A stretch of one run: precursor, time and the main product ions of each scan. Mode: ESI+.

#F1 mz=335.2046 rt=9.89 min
MZ: 67.0537,79.0541,81.0673,91.0543,93.0681,95.0858,105.0707,109.1009,119.0864,121.1000,133.1026,135.1176,145.1019,147.0805,147.1129,149.0622,161.0975,163.1098,173.0977,191.1073,192.1148,209.1534
Abundance: 18,20,21,26,22,43,26,26,19,18,19,25,62,31,14,14,14,17,16,100,14,19

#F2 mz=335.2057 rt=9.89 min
MZ: 67.0528,81.0690,91.0549,93.0711,95.0855,105.0679,107.0843,109.1003,119.0842,121.1047,133.1001,135.0441,135.1149,143.0845,145.1008,147.0808,147.1169,161.0930,163.1100,191.1072,192.1032,209.1519
Abundance: 30,21,31,18,49,37,20,45,22,17,26,17,17,17,92,54,22,28,18,100,18,17

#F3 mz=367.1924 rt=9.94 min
MZ: 91.0550,95.0847,105.0695,107.0865,119.0853,121.1002,135.1163,145.1003,147.0794,151.0709,161.0945,163.1134,173.1299,177.1265,191.1072,192.1118,195.1320,209.1137,223.1339,285.1823,303.1874,303.2307
Abundance: 10,16,43,14,10,13,14,50,11,10,9,12,9,31,100,15,14,15,17,21,10,9

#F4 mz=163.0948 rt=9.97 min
MZ: 77.0392,79.0545,91.0536,103.0507,107.0496,108.0512,115.0585
Abundance: 12,9,6,4,100,11,5

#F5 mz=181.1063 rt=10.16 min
MZ: 67.0544,77.0367,79.0536,81.0694,83.0474,83.0837,91.0559,93.0691,94.0731,95.0843,105.0699,106.0735,107.0853,111.0788,119.0839,121.0651,121.1009,135.0788,135.1165,137.1278,145.1015,163.1100
Abundance: 7,8,31,20,7,11,28,84,8,36,22,11,100,10,23,16,43,8,41,7,16,23

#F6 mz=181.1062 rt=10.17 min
MZ: 67.0539,69.0352,69.0692,77.0379,79.0529,81.0728,91.0546,92.0562,93.0692,94.0750,95.0855,97.0658,105.0700,107.0865,108.0938,119.0866,121.0628,121.1003,125.0630,135.1152,145.1048,163.1101
Abundance: 10,7,18,15,22,18,32,7,86,12,36,9,18,100,10,20,29,46,10,81,18,25

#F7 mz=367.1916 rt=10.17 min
MZ: 91.0534,93.0703,95.0939,105.0691,109.1028,119.0842,127.1079,135.1181,143.0903,145.0997,147.0830,163.1166,177.1235,185.1382,191.1085,213.1285,223.1330,235.1326,253.1531,267.1702,285.1851,331.1832
Abundance: 11,16,8,22,8,18,9,12,9,32,13,11,23,9,100,8,17,12,10,10,10,10

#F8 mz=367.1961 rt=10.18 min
MZ: 79.0575,91.0547,95.0889,105.0703,107.0877,123.0792,127.0748,131.0858,135.1162,145.1019,147.0821,151.0715,161.0954,173.0988,177.1247,191.1056,192.1085,195.1418,207.1342,209.1219,223.1376,285.1830
Abundance: 12,12,13,18,10,9,10,10,20,30,9,13,8,8,25,100,12,9,8,14,22,18

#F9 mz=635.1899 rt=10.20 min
MZ: 103.0513,131.0493,145.0285,147.0340,149.0623,177.0571,178.0560,322.1296
Abundance: 4,14,4,3,4,100,16,4

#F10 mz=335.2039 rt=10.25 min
MZ: 71.0481,81.0704,91.0540,93.0701,99.0812,105.0733,107.0835,109.0994,119.0862,127.1135,131.0851,133.1003,145.0982,147.0804,149.0917,155.1080,157.0958,161.0969,173.1335,175.1082,189.0943,203.1405
Abundance: 15,15,26,18,18,14,17,27,11,24,14,19,19,100,15,20,12,24,13,12,17,20

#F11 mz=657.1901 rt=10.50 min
MZ: 77.0330,105.0339,109.0611,127.0361,145.0525,146.0284,153.1770,177.0537,178.0556,179.0718,180.0715,195.0656,197.0824,249.0743,250.0584,267.0847,268.0951,339.1071,349.2133,377.4172,445.1511
Abundance: 4,9,4,7,7,5,4,100,14,34,5,19,23,18,4,23,7,13,4,5,6

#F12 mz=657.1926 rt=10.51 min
MZ: 105.0324,106.0361,127.0428,133.0619,151.0751,177.0546,178.0535,179.0702,180.0765,195.0658,196.0713,197.0819,231.0672,249.0775,250.0830,267.0853,268.0886,339.1075,340.1025,427.1324,443.1169,445.1599
Abundance: 26,7,11,5,8,100,10,59,5,29,4,46,6,40,4,36,10,10,6,5,4,6

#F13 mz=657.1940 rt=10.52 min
MZ: 97.0274,105.0320,123.0454,127.0386,145.0496,151.0741,161.0571,177.0553,178.0582,179.0711,180.0731,195.0650,196.0698,197.0790,198.0822,249.0754,250.0805,267.0873,268.0922,427.1401,445.1463,463.1511
Abundance: 4,32,4,11,8,5,10,100,7,70,10,21,4,40,8,46,6,67,12,8,7,4

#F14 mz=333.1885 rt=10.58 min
MZ: 67.0549,81.0694,91.0535,93.0691,95.0862,105.0700,107.0873,119.0833,131.0843,133.1044,135.0445,143.0848,145.1005,146.1033,147.0795,147.1149,149.0600,161.0959,163.1101,173.0967,189.0902,191.1071
Abundance: 14,14,40,24,18,36,25,20,15,14,16,19,87,17,40,13,12,38,16,27,16,100

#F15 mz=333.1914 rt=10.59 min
MZ: 91.0552,93.0695,95.0863,105.0710,107.0826,119.0850,123.0816,133.0998,135.1105,143.0866,145.1023,146.1024,147.0779,147.1166,149.0904,161.0943,163.1099,173.0963,189.0916,191.1071,192.1095,297.1792
Abundance: 29,20,15,29,17,16,17,29,14,13,100,20,30,20,13,45,23,27,19,79,14,13

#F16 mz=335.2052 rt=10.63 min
MZ: 79.0563,81.0683,91.0544,93.0692,95.0848,105.0688,107.0853,119.0850,121.1029,131.0837,133.1014,135.0536,145.0995,146.1064,147.0797,147.1073,163.1082,173.0935,175.1085,191.1071,209.1481,299.2037
Abundance: 11,12,30,20,25,25,16,16,10,9,17,8,100,12,25,11,13,17,9,68,10,11

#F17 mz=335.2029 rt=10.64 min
MZ: 79.0543,81.0690,91.0559,93.0699,95.0853,105.0689,107.0854,109.1024,121.1014,123.0817,131.0872,133.1025,145.1003,146.1046,147.0843,147.1178,161.0994,163.1095,173.0960,191.1061,192.1163,209.1438
Abundance: 17,19,18,26,33,30,20,23,15,11,24,17,100,20,18,21,16,17,23,94,20,11

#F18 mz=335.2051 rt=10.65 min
MZ: 81.0714,91.0543,93.0688,95.0858,105.0701,107.0853,109.0996,131.0853,133.0990,135.1177,145.1018,146.0999,147.0797,147.1133,149.0583,153.0896,161.0949,163.1092,173.0941,191.1074,192.1105,299.2026
Abundance: 23,29,19,39,49,20,29,20,36,22,100,15,44,26,16,14,22,19,23,71,19,14

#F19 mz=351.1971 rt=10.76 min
MZ: 91.0524,95.0858,105.0685,107.0841,119.0877,133.1002,135.0427,145.1024,147.0818,147.1172,149.0252,151.0717,151.1012,157.1009,163.1070,173.0914,174.0969,175.1107,191.1054,215.1507,269.1812,297.1833
Abundance: 11,12,32,9,14,20,100,36,21,24,18,14,13,9,27,17,11,24,57,9,12,9

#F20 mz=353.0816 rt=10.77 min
MZ: 91.0535,95.0855,105.0690,107.0813,119.0845,125.0895,131.0878,135.0432,145.1053,147.0784,147.1180,149.0218,153.0900,161.1281,163.1126,173.0853,175.1169,177.1215,191.1069,192.1140,193.1184,256.2593
Abundance: 11,11,15,8,6,7,12,100,10,8,8,16,6,10,7,8,11,9,31,10,8,6

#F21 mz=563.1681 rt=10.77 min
MZ: 103.0539,105.0367,121.0673,122.0696,123.0441,127.0448,131.0490,132.0540,145.0626,149.0581,150.0680,249.0746,253.0909,267.0841,275.0887,293.1021
Abundance: 13,24,19,6,6,5,100,7,6,36,5,31,8,11,10,8

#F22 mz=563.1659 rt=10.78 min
MZ: 105.0334,109.0284,121.0647,127.0364,131.0486,132.0482,145.0495,149.0568,150.0605,249.0731,253.0810,267.0838,275.0858,279.1002,293.1027,418.2458
Abundance: 30,8,14,10,100,11,7,44,5,12,5,13,18,9,14,5

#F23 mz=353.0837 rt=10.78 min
MZ: 91.0535,95.0835,105.0714,107.0875,117.0690,119.0831,131.0857,135.0435,135.1178,145.1090,147.1135,149.0291,157.1028,159.1153,165.1154,175.1117,191.1064,195.1221,215.1498,225.1226,299.1945,323.0959
Abundance: 13,9,15,7,7,13,7,100,11,11,7,12,7,7,7,13,31,7,8,8,7,10

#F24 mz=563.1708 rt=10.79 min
MZ: 97.0240,103.0553,105.0337,121.0639,127.0412,131.0492,132.0502,133.0569,145.0481,149.0598,150.0608,249.0742,249.1316,253.0836,267.0812,275.0879,279.1013,293.1088,294.1344,320.1738,423.1602
Abundance: 7,4,24,7,5,100,12,4,5,27,5,20,3,5,6,12,7,12,5,3,4

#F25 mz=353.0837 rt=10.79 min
MZ: 91.0551,95.0859,105.0654,109.1039,119.0877,127.0849,131.0818,135.0437,145.0998,147.0806,147.1186,149.0199,161.0966,171.1358,173.0970,189.0869,191.1025,191.1376,193.1208,207.1566,257.1502,323.0816
Abundance: 24,8,10,5,9,5,5,100,13,5,5,8,9,5,5,6,15,9,5,5,7,5

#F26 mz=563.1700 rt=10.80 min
MZ: 97.0273,103.0512,105.0313,121.0658,127.0351,131.0488,132.0536,147.0477,149.0602,249.0700,253.0711,253.1045,267.1011,275.0935,293.0995,293.1643,417.2300
Abundance: 5,9,23,9,5,100,9,5,28,12,6,5,6,16,7,8,5

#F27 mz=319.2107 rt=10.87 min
MZ: 69.0699,79.0540,81.0696,91.0524,93.0697,95.0846,105.0713,109.1003,111.1168,112.1180,117.0745,119.0877,133.1023,135.1135,139.1113,145.0992,147.0821,161.0936,161.1375,165.0912,175.1107,191.1022
Abundance: 41,6,18,7,19,11,18,12,100,9,11,11,12,13,7,14,32,7,7,8,11,7

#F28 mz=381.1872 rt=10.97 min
MZ: 107.0870,117.0727,123.0839,131.0894,133.0942,144.0763,145.1001,147.1130,159.1129,160.1176,163.0394,164.0279,165.0564,191.1079,199.1009,201.1633,202.1644,203.1622,209.1511,329.2131
Abundance: 5,9,5,5,6,5,23,6,20,11,13,5,7,6,5,100,18,6,6,5

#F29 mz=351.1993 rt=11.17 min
MZ: 79.0537,91.0545,93.0711,105.0700,107.0842,119.0834,121.0979,131.0819,133.1008,135.0418,145.1001,147.0809,147.1160,149.0578,161.0965,163.1125,173.0994,189.1253,191.1068,207.1369,209.1170,209.1557
Abundance: 9,14,11,21,17,10,10,12,17,16,50,11,12,10,9,23,17,9,100,15,10,10

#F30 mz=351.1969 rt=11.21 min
MZ: 81.0680,85.0672,91.0550,105.0699,107.0472,107.0857,119.0891,123.0798,135.0445,135.1130,145.1009,147.1131,149.0576,151.0750,163.1173,173.0996,183.1164,191.1063,192.1124,207.1380,209.1163,299.2087
Abundance: 7,6,13,10,10,9,6,8,14,10,46,7,6,6,11,14,7,100,17,6,12,8

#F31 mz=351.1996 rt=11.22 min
MZ: 79.0525,81.0684,91.0538,93.0672,95.0854,105.0709,107.0453,107.0867,109.0985,119.0829,133.1017,135.0448,135.1116,145.1013,147.1164,163.1105,173.0953,191.1060,192.1119,209.1217,209.1581,299.1951
Abundance: 7,9,15,7,6,10,7,17,7,7,7,12,7,36,11,19,16,100,11,8,13,8

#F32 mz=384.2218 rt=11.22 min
MZ: 79.0586,81.0686,85.0633,91.0561,105.0655,119.0838,125.0925,133.1001,135.0435,145.0996,161.0907,163.1099,173.0992,173.1404,180.1386,191.1059,192.1104,201.1292,209.1139,251.1819,269.1876,316.2047
Abundance: 5,5,5,12,10,5,5,9,11,11,5,11,13,5,5,100,10,5,9,5,5,6

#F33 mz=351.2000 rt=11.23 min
MZ: 79.0525,81.0704,91.0552,93.0687,95.0846,105.0678,107.0487,107.0850,119.0833,121.1007,131.0829,135.0457,135.1186,145.0997,147.1154,149.0619,163.1113,173.0965,191.1051,192.1110,207.1345,209.1169
Abundance: 8,7,21,9,6,20,8,12,10,11,8,11,11,48,9,6,21,10,100,18,6,7

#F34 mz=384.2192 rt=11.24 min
MZ: 91.0519,105.0668,121.0622,135.0439,135.0746,145.1000,147.1199,149.0512,163.1113,164.1130,173.0973,173.1335,181.1136,191.1073,192.1107,207.1380,209.1148,210.1289,239.1855
Abundance: 11,10,4,6,4,19,5,6,10,6,8,4,5,100,11,7,14,6,4

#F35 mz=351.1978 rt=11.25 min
MZ: 79.0535,81.0697,91.0531,93.0704,105.0703,107.0501,107.0858,119.0834,121.0992,133.1000,135.0418,135.1179,145.1002,147.1146,163.1122,173.0944,183.1125,191.1062,192.1077,201.1275,209.1170,269.1916
Abundance: 7,7,19,11,13,8,14,10,5,8,18,6,31,8,15,13,6,100,15,7,11,7

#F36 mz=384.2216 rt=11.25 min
MZ: 79.0530,81.0741,91.0551,107.0834,119.0892,121.0953,131.0835,135.0419,135.1316,145.1022,149.0959,159.1173,163.1116,173.0992,189.0954,191.1057,192.1016,193.1128,207.1386,209.1231,287.2397,315.1918
Abundance: 5,7,23,10,7,5,5,10,6,29,4,5,9,7,5,100,11,5,7,11,5,5

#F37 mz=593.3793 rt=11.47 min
MZ: 132.1174,161.1320,177.1380,201.1634,202.1688,219.1728,261.1848,262.1903,279.2047,280.1902
Abundance: 3,4,3,100,15,5,20,5,10,3

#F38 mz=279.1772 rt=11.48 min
MZ: 67.0586,83.0881,91.0526,93.0702,95.0846,105.0700,107.0867,109.1027,117.0707,118.0705,119.0834,121.1008,131.0846,133.1024,145.1029,146.1039,157.1009,159.1153,160.1190,173.1344,201.1638,202.1664
Abundance: 5,5,7,7,7,15,10,5,17,4,5,5,15,8,48,7,4,32,8,10,100,21

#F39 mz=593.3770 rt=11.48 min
MZ: 145.0939,177.0806,201.1632,202.1652,203.1673,219.1772,261.1819,279.1943,280.1859,466.2252
Abundance: 3,3,100,17,3,2,18,9,2,2

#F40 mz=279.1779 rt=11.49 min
MZ: 67.0555,81.0678,91.0525,93.0694,95.0858,105.0694,107.0841,109.1012,117.0696,119.0884,131.0880,133.1055,134.1039,145.1023,146.1006,147.1175,159.1191,160.1203,161.1387,173.1329,201.1642,202.1660
Abundance: 4,13,6,4,7,12,6,12,20,9,12,5,4,42,6,4,37,10,4,5,100,26

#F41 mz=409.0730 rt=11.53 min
MZ: 77.0375,105.0339,106.0352,147.0613,153.0173,175.1099,231.0672,259.0595,260.0588,287.0519
Abundance: 10,100,11,3,14,2,2,17,3,6

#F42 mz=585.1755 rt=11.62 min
MZ: 85.0258,97.0234,105.0340,106.0393,109.0274,123.0433,127.0400,128.0419,145.0479,151.0757,179.0690,180.0742,197.0777,249.0745,250.0923,267.0817,268.0891,269.0829,273.1107,319.1742,445.1485
Abundance: 6,8,55,10,5,22,8,6,11,10,44,5,51,59,8,100,10,5,5,6,4

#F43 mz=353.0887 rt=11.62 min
MZ: 67.0553,81.0711,109.0998,119.0879,121.0702,127.1127,131.0880,135.0431,136.0459,145.0992,147.0828,149.0242,155.1044,161.0959,175.1129,191.1105,193.1154,203.0790,207.1355,271.1998,272.2122,323.0820
Abundance: 6,6,6,9,6,12,6,100,12,6,17,9,8,5,13,5,6,5,8,6,5,9

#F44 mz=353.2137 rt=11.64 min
MZ: 69.0692,105.0697,107.0870,119.0823,125.0960,127.1096,133.0993,135.0435,136.0449,145.1035,147.0805,147.1175,148.0838,155.1049,159.1148,175.1110,185.1326,191.1041,203.1419,231.1524,289.2264,318.2215
Abundance: 7,9,8,11,7,19,7,100,10,7,38,12,8,16,8,8,9,11,14,8,9,7

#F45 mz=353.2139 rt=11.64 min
MZ: 91.0550,105.0711,123.1128,127.1119,129.0723,131.0838,133.0996,135.0442,136.0527,145.0992,147.0807,149.0199,155.1066,161.0956,173.1331,175.1105,185.1350,191.1002,191.1388,203.1465,271.2078,317.2253
Abundance: 9,13,7,18,8,11,12,100,13,11,56,10,24,8,10,12,15,9,9,13,14,12

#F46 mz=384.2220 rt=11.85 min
MZ: 81.0299,81.0721,83.0496,91.0565,92.0565,93.0697,105.0683,107.0486,111.0440,117.0647,135.0453,135.0786,135.1161,141.0902,145.0993,147.0784,163.1088,173.0982,191.1067,192.1114,245.1531,255.1337
Abundance: 7,13,8,31,7,7,22,8,27,7,19,8,18,8,78,10,29,23,100,27,7,9

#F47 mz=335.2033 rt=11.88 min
MZ: 71.0483,81.0691,91.0587,93.0694,95.0840,99.0818,105.0691,107.0508,107.0852,119.0829,127.1120,131.0875,133.0989,143.0817,145.1012,147.0801,148.0891,155.1060,173.1325,185.1311,203.1410,231.1394
Abundance: 11,11,10,14,17,15,14,10,11,25,38,17,14,9,17,100,9,18,11,20,21,18

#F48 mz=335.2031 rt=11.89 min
MZ: 71.0490,81.0695,91.0576,93.0705,95.0853,97.0634,99.0848,105.0695,107.0885,117.0711,119.0855,127.1134,131.0845,133.1018,143.0865,145.1012,147.0795,148.0855,155.1040,185.1333,203.1422,204.1452
Abundance: 12,10,13,13,7,11,7,21,7,7,11,18,14,16,7,9,100,12,13,12,23,7

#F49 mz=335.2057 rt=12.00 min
MZ: 69.0699,91.0544,95.0883,99.0826,105.0696,107.0482,107.0835,109.1029,119.0863,127.1135,131.0843,143.0841,145.1006,147.0808,148.0846,149.1058,155.1064,163.1122,173.1342,175.1559,185.1381,203.1439
Abundance: 11,11,9,9,20,9,13,9,13,22,10,9,19,100,12,11,10,9,12,10,14,14

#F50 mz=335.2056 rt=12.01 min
MZ: 69.0302,69.0706,71.0486,81.0694,91.0527,93.0694,95.0828,99.0810,105.0714,107.0825,109.1040,121.1004,127.1112,135.0805,143.0822,145.1016,147.0821,148.0829,155.1070,161.0984,185.1333,203.1427
Abundance: 13,26,28,14,19,14,12,18,14,11,12,13,23,13,11,18,100,18,23,10,18,16

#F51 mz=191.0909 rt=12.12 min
MZ: 77.0368,79.0547,81.0701,91.0538,92.0568,93.0696,103.0557,105.0698,106.0751,107.0496,107.0856,115.0549,116.0583,117.0687,119.0859,129.0704,130.0773,131.0507,135.0428,145.1015,146.1013,147.0824
Abundance: 18,40,18,100,9,23,15,54,8,19,9,9,9,57,33,10,23,7,64,72,8,17

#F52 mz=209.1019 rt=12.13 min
MZ: 67.0530,77.0370,79.0543,81.0691,91.0543,92.0667,93.0696,105.0696,106.0712,107.0467,107.0846,117.0709,119.0853,121.0944,135.0438,143.0865,145.1010,146.1023,147.0807,149.0612,163.1087,173.0953
Abundance: 12,10,50,27,59,12,34,46,12,11,18,40,31,14,65,12,100,13,30,11,16,13

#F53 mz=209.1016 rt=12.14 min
MZ: 79.0534,81.0699,91.0545,93.0684,103.0539,105.0697,107.0490,107.0870,117.0697,119.0883,130.0747,131.0849,135.0439,135.1202,136.0448,145.1010,146.1082,147.0778,149.0592,163.1072,173.0982,191.1098
Abundance: 23,16,59,27,10,51,11,10,27,21,19,10,50,8,8,100,12,23,9,14,11,8

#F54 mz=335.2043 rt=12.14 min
MZ: 79.0543,81.0700,91.0549,93.0714,95.0880,96.0875,105.0710,107.0840,109.1006,119.0840,121.1013,131.0860,133.1021,135.1145,145.1016,147.0813,149.0614,161.0975,163.1086,173.0978,191.1050,299.2013
Abundance: 16,18,26,35,22,12,17,30,30,16,20,17,27,18,65,42,13,20,32,14,100,13

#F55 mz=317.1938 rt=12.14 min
MZ: 67.0543,81.0687,91.0542,93.0697,95.0849,105.0698,107.0858,109.1012,110.1035,119.0843,131.0870,133.1025,135.1157,137.0930,143.0863,145.0986,147.0797,147.1120,148.0808,149.1316,161.0977,191.1091
Abundance: 12,20,25,18,13,23,23,100,10,19,13,33,17,11,14,19,40,14,10,9,21,13

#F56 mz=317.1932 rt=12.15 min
MZ: 67.0544,79.0539,91.0556,93.0694,95.0879,105.0697,107.0852,109.1016,119.0859,121.1004,131.0835,133.1004,135.0495,135.1142,137.0961,145.1013,147.0805,147.1178,161.0940,163.1127,171.1116,189.0917
Abundance: 9,9,19,19,7,19,15,100,12,8,11,21,6,12,7,16,25,12,24,6,7,9

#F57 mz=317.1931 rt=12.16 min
MZ: 67.0534,79.0535,81.0690,91.0539,93.0692,95.0846,105.0712,107.0848,109.1006,110.1046,119.0871,131.0860,133.1020,135.1172,137.0943,143.0845,145.1010,147.0795,151.1082,161.0959,163.1089,189.0883
Abundance: 11,8,12,15,14,9,14,15,100,9,10,7,21,10,8,9,12,30,6,18,5,8

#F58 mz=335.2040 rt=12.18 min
MZ: 79.0538,81.0690,91.0558,93.0704,95.0870,105.0695,107.0856,109.1005,119.0850,121.0991,131.0845,133.1023,135.0482,135.1154,143.0847,145.1017,147.0782,161.0954,163.1100,173.1035,191.1075,192.1096
Abundance: 30,24,32,32,23,56,49,62,27,22,18,37,19,16,16,83,34,44,21,19,100,19

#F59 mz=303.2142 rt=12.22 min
MZ: 69.0703,79.0525,81.0710,83.0876,91.0516,93.0696,95.0829,105.0691,107.0862,109.0637,109.1001,111.1160,121.1048,131.0884,133.0667,133.1004,135.1159,137.0956,147.1194,149.0967,150.1000,185.1311
Abundance: 14,13,13,7,14,22,11,16,12,7,10,33,6,10,6,7,19,6,6,100,8,5

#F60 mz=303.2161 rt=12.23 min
MZ: 69.0693,79.0524,81.0681,91.0548,93.0698,95.0856,105.0703,107.0831,109.1022,111.1166,119.0848,121.0992,131.0807,133.0638,133.1034,135.1175,137.0919,145.0975,149.0963,150.1022,159.1188,161.1315
Abundance: 30,14,8,8,23,10,27,21,9,28,9,19,13,8,8,17,11,15,100,19,12,9

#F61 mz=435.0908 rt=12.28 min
MZ: 103.0538,131.0488,132.0512
Abundance: 10,100,10

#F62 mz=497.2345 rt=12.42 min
MZ: 91.0546,105.0684,107.0876,121.0990,145.1017,147.0445,147.1148,148.0444,161.0936,163.1118,185.1281,191.1057,192.1073,198.1509,209.1237,257.1458,269.1930,297.1841,298.1837,315.1957,316.1942,333.2039
Abundance: 8,14,9,7,18,45,13,8,8,21,12,100,7,8,15,8,22,24,7,42,8,14

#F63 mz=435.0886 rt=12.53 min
MZ: 103.0546,131.0489,132.0524
Abundance: 11,100,10

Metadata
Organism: Eremophila arenaria
Acquired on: micrOTOF-Q II
Study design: Leaf extracts of 291 species and subspecies of the plant tribe Myoporeae, mainly Eremophila, were profiled by untargeted LC-MS/MS to build a molecular network of chemical diversity. Samples are grouped by phylogenetic clade, leaf traits, pollination, distribution and traditional use. Pooled QC samples are included.
Phylogenetic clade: h
Material: leaf extract
Setting: eremean
Dataset: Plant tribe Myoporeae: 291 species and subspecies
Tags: Eremophila, Scrophulariaceae, Myoporeae, diterpenoid, serrulatane, viscidane
MassIVE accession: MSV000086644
